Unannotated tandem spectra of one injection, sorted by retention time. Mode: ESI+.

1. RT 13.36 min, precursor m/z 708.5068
mz,intensity
327.0737,1
383.1359,6
439.1985,29
495.2607,100
551.3228,72
607.3848,67
663.3784,1
663.4469,94
667.5683,3
696.7811,1
698.2352,1
708.4987,12

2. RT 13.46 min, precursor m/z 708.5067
mz,intensity
177.1700,2
177.9273,2
232.9856,2
312.7387,2
333.3333,2
354.0536,2
380.0856,2
383.1351,4
401.9812,2
439.1982,30
460.9774,2
495.2606,100
551.3228,70
557.2421,2
571.2887,2
607.3849,66
615.6561,2
618.7055,2
628.4849,2
645.1894,2
663.4472,89
667.5718,10

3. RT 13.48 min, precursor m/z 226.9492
mz,intensity
122.0429,14
130.1283,23
134.0950,19
135.0984,33
138.1831,16
146.1929,30
158.9623,100
163.9240,19
166.9778,18
171.1018,18
185.1048,61
212.1280,79

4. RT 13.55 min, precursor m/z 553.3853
mz,intensity
194.1219,2
217.7678,2
289.0269,2
313.1772,66
329.9868,2
348.6706,2
384.2939,2
456.1567,2
467.0408,2
504.2555,2
520.7014,2
537.5953,2
553.3837,100

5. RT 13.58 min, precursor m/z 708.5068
mz,intensity
148.0155,3
148.0212,5
148.0269,7
148.0322,8
148.0388,10
148.0440,7
148.0498,5
148.0553,3
167.1782,3
315.9598,4
383.1351,6
439.1989,30
495.2605,96
504.8501,4
510.6157,3
530.8304,3
551.3232,70
607.3853,67
650.4525,3
663.4471,100
666.9802,3
667.5686,10

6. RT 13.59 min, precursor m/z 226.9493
mz,intensity
138.0410,13
139.0842,18
150.8053,12
158.9621,100
160.1517,13
163.0030,25
167.0595,21
185.1052,57
209.1615,36
212.1282,30
214.8975,14
221.0843,24

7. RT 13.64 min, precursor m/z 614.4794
mz,intensity
133.0844,78
148.0195,10
148.0251,14
148.0306,10
148.0366,31
148.0423,12
148.0480,12
148.0537,8
177.1103,34
177.1180,8
221.1352,9
297.0659,8
306.1852,9
314.9073,8
339.1751,8
371.2211,9
415.2491,100
493.5418,8
494.9889,8
551.4072,8
580.3496,7
614.4834,30

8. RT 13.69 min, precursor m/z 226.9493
mz,intensity
139.0848,5
158.9622,100
172.0571,9
185.1049,19

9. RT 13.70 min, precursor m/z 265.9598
mz,intensity
129.9860,100
148.0201,4
148.0259,5
148.0313,6
148.0377,10
148.0432,5
148.0492,4
192.0057,3

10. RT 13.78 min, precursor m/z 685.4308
mz,intensity
223.2646,1
252.3061,2
253.1425,2
281.9855,2
283.9090,2
294.0539,1
359.0238,4
360.0256,3
429.0806,2
430.0850,5
436.1965,2
486.6716,2
506.7023,2
550.1611,2
582.6746,2
585.1942,2
595.2723,2
598.8608,2
617.5075,2
653.2609,2
668.7725,2
685.4288,100

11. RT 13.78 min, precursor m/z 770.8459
mz,intensity
158.9622,21
226.9488,100
240.9707,1
294.9357,4
362.9220,30
430.9088,26
467.8131,1
478.2445,1
498.8969,2
619.8266,1
622.4719,1
644.7962,1
651.8300,1
738.4137,1
748.0743,1

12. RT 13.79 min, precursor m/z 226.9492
mz,intensity
158.9622,100
179.0602,6
185.1051,11

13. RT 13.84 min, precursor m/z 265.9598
mz,intensity
129.9861,100
131.1273,1
138.1222,2
148.0188,4
148.0248,5
148.0303,4
148.0367,12
148.0427,5
148.0485,5
148.0544,4
160.9856,3
171.0121,3
174.8709,1
225.1931,4
227.9424,3
240.0729,3

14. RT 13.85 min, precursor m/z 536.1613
mz,intensity
149.0432,9
167.0535,15
190.0691,4
221.0818,3
223.0610,4
225.0401,3
232.9255,5
239.0921,8
255.9413,3
281.0477,12
299.0582,100
322.0741,7
336.7997,2
344.9724,13
359.0246,11
367.9883,3
415.0322,24
471.7906,3
489.8011,5
503.1021,22
519.1335,8
536.1597,4

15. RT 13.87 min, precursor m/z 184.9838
mz,intensity
120.9637,2
125.9709,4
125.9849,2
139.9864,39
140.9941,100
141.9818,2
141.9973,3
142.9813,1
143.9575,4
143.9793,39
154.9885,2
156.9879,2
161.9677,9
167.0110,5
181.0125,4
182.0202,11
184.9834,22

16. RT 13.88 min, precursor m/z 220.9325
mz,intensity
129.9782,4
133.0997,6
134.0107,8
137.9210,7
137.9858,7
139.0163,100
139.9862,10
147.0786,4
154.9883,14
155.9315,10
156.9328,5
156.9677,9
157.0266,10
161.0941,9
169.9756,5
175.1092,5
178.9472,16
178.9883,6
179.9492,9
179.9836,12
180.0425,8
180.1635,5

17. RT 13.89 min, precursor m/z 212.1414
mz,intensity
124.9723,20
129.9330,12
129.9777,77
130.9809,2
142.9828,3
147.9433,21
147.9880,73
148.0259,2
148.0322,3
148.0394,3
148.0457,2
148.9914,2
160.9818,2
165.9537,1
165.9983,7
170.9591,28
171.0037,82
172.0071,3
182.0943,2
189.0142,3
196.1098,3
212.1409,100

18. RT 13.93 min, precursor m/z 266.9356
mz,intensity
141.0206,9
156.8881,6
159.0309,8
174.8986,14
182.0468,5
185.0103,17
192.9089,45
202.8933,15
203.0202,43
208.0254,8
210.9192,29
215.9244,18
220.9035,100
221.0308,15
225.9089,18
226.0360,29
226.1563,5
233.9350,8
238.9141,19
243.9191,50
261.9295,6
266.9348,29

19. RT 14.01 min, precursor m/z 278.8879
mz,intensity
149.0216,100
165.8840,3
169.9308,7
170.9306,7
188.8993,2
190.0479,2
192.9465,2
193.9463,2
203.9364,2
205.0836,2
213.9203,8
214.9202,11
219.0544,4
219.8954,2
227.8772,5
232.9305,3
236.9358,7
237.9056,8
237.9357,9
255.8795,5
260.9211,5
278.8907,3

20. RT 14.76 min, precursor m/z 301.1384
mz,intensity
140.9982,13
148.0230,13
148.0286,20
148.0335,23
148.0397,17
148.0446,17
148.0502,13
156.9927,44
159.0082,9
175.0031,24
184.9874,12
200.9821,10
202.9980,16
208.8804,9
218.9922,23
225.0184,13
226.8898,9
236.8751,20
254.8848,12
257.0438,45
283.1677,9
301.1378,100

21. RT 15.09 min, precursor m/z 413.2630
mz,intensity
148.0155,5
148.0254,9
148.0308,8
148.0363,20
148.0418,7
148.0472,8
148.0522,6
159.1509,3
195.0150,4
249.8783,5
260.8317,5
271.1091,4
301.1372,13
331.0555,3
357.7464,6
357.8382,5
369.9987,5
370.8712,5
373.7297,5
377.7530,5
377.7812,5
413.2615,100

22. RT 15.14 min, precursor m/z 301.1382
mz,intensity
123.0877,4
130.0470,4
148.0291,13
148.0344,30
148.0406,15
148.0453,15
148.0506,13
155.8583,5
163.1474,5
171.0034,5
208.8974,8
218.9928,9
254.8863,11
257.0444,13
288.1780,10
301.1382,100

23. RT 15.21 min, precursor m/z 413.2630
mz,intensity
148.0233,6
148.0285,8
148.0335,12
148.0396,8
148.0443,10
148.0495,6
148.0546,6
161.1517,3
179.1983,4
189.0133,6
211.2357,4
273.0495,6
281.1395,4
284.1490,5
301.1374,16
301.1700,5
320.8059,6
326.1676,5
352.8726,5
354.7107,5
383.9982,6
413.2612,100

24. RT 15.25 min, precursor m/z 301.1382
mz,intensity
127.8489,4
130.8313,4
133.1506,5
135.1146,5
145.9321,6
163.0728,10
203.0202,11
208.8806,13
254.8859,9
259.9380,12
276.3337,10
294.2722,8
297.7912,5
301.1376,100

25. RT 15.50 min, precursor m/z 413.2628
mz,intensity
149.1807,3
221.8659,5
254.1435,5
257.1661,5
265.1914,4
301.1375,17
328.8727,6
330.8311,5
353.9376,5
356.8677,5
371.8914,5
382.1790,5
413.2616,100

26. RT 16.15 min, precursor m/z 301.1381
mz,intensity
120.9333,4
135.9902,3
192.8014,5
201.1260,8
236.9179,8
241.7963,8
254.8856,10
259.1663,7
293.1226,8
301.1377,100

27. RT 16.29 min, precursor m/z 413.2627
mz,intensity
148.0279,9
148.0325,10
148.0385,14
148.0434,9
181.8297,3
191.7878,3
226.2436,5
268.1436,6
294.9076,6
298.9384,5
301.1378,27
311.3152,5
321.0909,5
327.9861,5
328.0305,5
328.8708,6
353.7720,5
371.8891,10
374.7914,5
396.0469,5
413.2614,100

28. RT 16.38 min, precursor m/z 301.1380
mz,intensity
173.1303,9
181.0708,9
205.9228,9
236.9190,8
238.8201,9
244.9209,9
259.1250,9
266.2010,5
301.1376,100

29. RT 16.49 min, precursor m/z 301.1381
mz,intensity
169.9851,9
283.0026,9
283.1660,9
301.1376,100

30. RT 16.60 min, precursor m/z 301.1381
mz,intensity
141.0879,5
148.0224,13
148.0277,15
148.0323,13
148.0382,23
148.0431,15
148.0482,12
154.0820,4
236.9185,9
244.9194,8
248.9738,7
255.7841,8
283.1842,8
301.1378,100

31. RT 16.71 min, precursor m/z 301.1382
mz,intensity
138.0235,4
149.0941,9
150.9344,7
156.8901,7
158.9877,5
170.1110,4
210.2058,9
213.1210,7
237.0429,8
238.1734,8
280.1213,8
285.3074,9
301.1376,100

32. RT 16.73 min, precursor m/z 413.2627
mz,intensity
158.2751,3
165.1354,4
173.4341,34
185.3712,3
200.5186,6
301.1380,17
321.4547,6
326.5092,5
413.2616,100

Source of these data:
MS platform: Orbitrap Fusion
Preparation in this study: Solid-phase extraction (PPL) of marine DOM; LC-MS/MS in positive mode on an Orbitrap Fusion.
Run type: pooled QC
Method: positive mode MS2, Orbitrap Fusion
Dataset: DOM Interlab-LCMS 2021 - lab20
Repository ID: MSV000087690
